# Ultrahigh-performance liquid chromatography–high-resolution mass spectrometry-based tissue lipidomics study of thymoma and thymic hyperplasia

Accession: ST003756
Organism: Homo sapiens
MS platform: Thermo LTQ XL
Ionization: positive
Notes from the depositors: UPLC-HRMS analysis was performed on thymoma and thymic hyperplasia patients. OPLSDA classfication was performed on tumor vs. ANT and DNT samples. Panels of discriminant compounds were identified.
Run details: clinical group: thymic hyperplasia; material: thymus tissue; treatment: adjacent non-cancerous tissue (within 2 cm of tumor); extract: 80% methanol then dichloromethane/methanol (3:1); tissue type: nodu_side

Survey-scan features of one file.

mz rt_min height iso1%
750.512 7.99 1.4e4 -
122.096 7.99 1.2e4 -
784.553 7.99 1.1e4 -
966.224 7.99 1.1e4 -
609.527 8.01 2.9e4 -
611.189 8.01 1.5e4 -
822.622 8.01 1.4e4 -
943.840 8.01 1.1e4 -
199.995 8.02 2.8e4 -
794.570 8.02 2.6e4 64
746.531 8.02 2.4e4 54
762.528 8.04 3.4e4 -
608.379 8.04 1.2e4 -
745.609 8.05 2.3e4 -
918.603 8.05 2.0e4 -
734.831 8.05 1.6e4 -
794.581 8.05 1.5e4 -
735.515 8.07 4.0e4 -
782.604 8.07 2.1e4 -
733.567 8.07 1.9e4 -
840.562 8.07 1.7e4 -
734.501 8.08 7.0e4 -
734.470 8.08 6.5e4 -
198.115 8.08 4.9e4 -
734.432 8.08 4.0e4 80
751.563 8.08 3.2e4 -
735.434 8.08 2.1e4 -
1117.906 8.08 1.9e4 -
734.970 8.08 1.6e4 90
736.643 8.08 1.4e4 -
734.408 8.10 3.6e4 92
796.622 8.10 2.4e4 -
736.891 8.10 1.8e4 -
802.572 8.10 1.2e4 -
737.594 8.11 5.8e4 -
742.590 8.11 4.4e4 -
772.523 8.11 3.3e4 43
735.449 8.11 2.8e4 -
752.574 8.11 2.6e4 50
734.839 8.11 2.1e4 -
734.271 8.11 2.0e4 -
850.536 8.11 1.4e4 -
735.315 8.11 1.1e4 -
839.560 8.13 8.8e4 -
756.550 8.13 8.3e4 39
735.504 8.13 7.1e4 26
734.357 8.13 3.2e4 202
734.288 8.13 2.8e4 101
731.652 8.13 2.4e4 -
183.770 8.13 2.2e4 -
735.148 8.13 2.0e4 153
734.926 8.13 1.9e4 112
735.080 8.13 1.6e4 128
735.197 8.13 1.3e4 -
740.387 8.13 1.2e4 -
734.185 8.13 1.1e4 -
762.540 8.14 4.5e4 57
735.441 8.14 3.2e4 -
163.128 8.14 2.7e4 -
734.848 8.14 2.7e4 70
731.571 8.14 2.6e4 -
734.884 8.14 2.0e4 82
735.121 8.14 1.5e4 128
730.577 8.14 1.3e4 -
735.227 8.14 1.3e4 106
734.492 8.16 1.1e5 47
756.589 8.16 8.3e4 33
734.656 8.16 8.3e4 42
183.645 8.16 7.0e4 14
200.001 8.16 4.6e4 -
735.650 8.16 4.2e4 -
734.803 8.16 3.8e4 -
734.335 8.16 3.5e4 204
734.872 8.16 3.3e4 -
183.896 8.16 3.1e4 -
800.605 8.16 2.8e4 -
163.240 8.16 2.4e4 -
734.304 8.16 1.9e4 142
735.101 8.16 1.3e4 -
734.483 8.17 7.2e4 73
735.511 8.17 6.0e4 30
736.557 8.17 5.3e4 -
735.473 8.17 3.4e4 -
778.574 8.17 2.6e4 -
731.670 8.17 2.0e4 -
735.418 8.17 1.9e4 -
200.004 8.17 1.6e4 -
735.165 8.17 1.5e4 -
735.345 8.17 1.3e4 -
524.641 8.17 1.1e4 -
199.999 8.19 4.6e4 -
700.553 8.19 4.0e4 33
186.854 8.19 3.0e4 -
734.322 8.19 2.8e4 74
734.905 8.19 1.4e4 131
734.641 8.20 1.1e5 -
198.117 8.20 7.5e4 -
700.500 8.20 4.3e4 -
700.561 8.20 3.7e4 36
166.130 8.20 2.9e4 -
760.353 8.20 2.6e4 -
817.566 8.20 2.5e4 -
186.976 8.20 1.4e4 -
762.554 8.21 4.5e4 -
166.019 8.21 3.7e4 -
779.577 8.21 1.8e4 -
760.692 8.23 7.3e4 44
760.751 8.23 4.0e4 69
186.983 8.23 1.4e4 -
760.191 8.23 1.3e4 -
760.479 8.24 9.2e4 -
735.549 8.24 6.5e4 -
761.659 8.24 6.4e4 -
760.458 8.24 5.1e4 99
761.457 8.24 3.1e4 -
760.881 8.24 2.5e4 100
763.031 8.24 2.1e4 -
759.070 8.24 1.4e4 -
760.701 8.26 8.7e4 37
761.526 8.26 8.2e4 -
761.405 8.26 2.5e4 112
771.573 8.26 2.1e4 82
198.199 8.26 1.5e4 -
792.469 8.26 1.5e4 -
760.506 8.27 9.8e4 49
760.444 8.27 9.0e4 54
761.516 8.27 8.7e4 -
760.719 8.27 8.1e4 43
760.734 8.27 7.9e4 35
564.534 8.27 5.8e4 47
199.997 8.27 5.3e4 -
169.021 8.27 5.1e4 -
730.540 8.27 3.4e4 -
190.274 8.27 3.0e4 -
761.423 8.27 2.9e4 -
906.593 8.27 2.7e4 -
761.375 8.27 2.2e4 -
761.284 8.27 1.9e4 128
818.567 8.27 1.7e4 -
763.640 8.27 1.6e4 -
762.361 8.27 1.5e4 -
761.482 8.29 4.7e4 -
760.351 8.29 4.3e4 68
760.315 8.29 3.0e4 123
761.810 8.29 2.4e4 -
283.548 8.29 1.4e4 -
190.149 8.30 9.3e4 16
168.910 8.30 4.7e4 -
190.399 8.30 4.3e4 -
760.323 8.30 3.8e4 135
760.341 8.30 3.6e4 111
760.903 8.30 3.1e4 -
760.306 8.30 3.0e4 123
761.432 8.30 2.8e4 -
760.919 8.30 2.8e4 69
798.539 8.30 2.8e4 -
761.067 8.30 2.4e4 108
760.997 8.30 2.2e4 95
795.562 8.30 1.8e4 -
198.037 8.30 1.6e4 -
315.511 8.30 1.6e4 -
780.059 8.30 1.4e4 -
1142.299 8.30 1.3e4 -
760.361 8.32 4.3e4 103
761.671 8.32 4.3e4 -
760.806 8.32 4.0e4 54
966.243 8.32 2.9e4 -
762.724 8.32 2.8e4 -
760.965 8.32 2.8e4 77
760.909 8.32 2.8e4 99
760.258 8.32 2.0e4 -
125.986 8.32 1.5e4 -
760.492 8.33 1.1e5 45
283.742 8.33 9.4e4 -
760.464 8.33 7.2e4 39
760.449 8.33 6.0e4 72
760.766 8.33 5.9e4 36
760.402 8.33 5.5e4 103
810.501 8.33 4.9e4 -
760.790 8.33 4.1e4 53
761.464 8.33 3.8e4 -
761.709 8.33 3.5e4 -
760.891 8.33 3.3e4 78
764.610 8.33 2.9e4 -
618.398 8.33 2.3e4 -
174.578 8.33 2.0e4 -
761.057 8.33 2.0e4 129
761.268 8.33 2.0e4 105
761.308 8.33 1.8e4 -
844.535 8.33 1.4e4 -
811.642 8.35 1.1e5 26
811.564 8.35 8.5e4 48
810.654 8.35 8.5e4 -
814.610 8.35 8.2e4 -
810.667 8.35 8.1e4 66
761.644 8.35 7.8e4 -
810.704 8.35 7.1e4 -
810.512 8.35 7.0e4 -
810.489 8.35 5.9e4 -
761.489 8.35 5.7e4 -
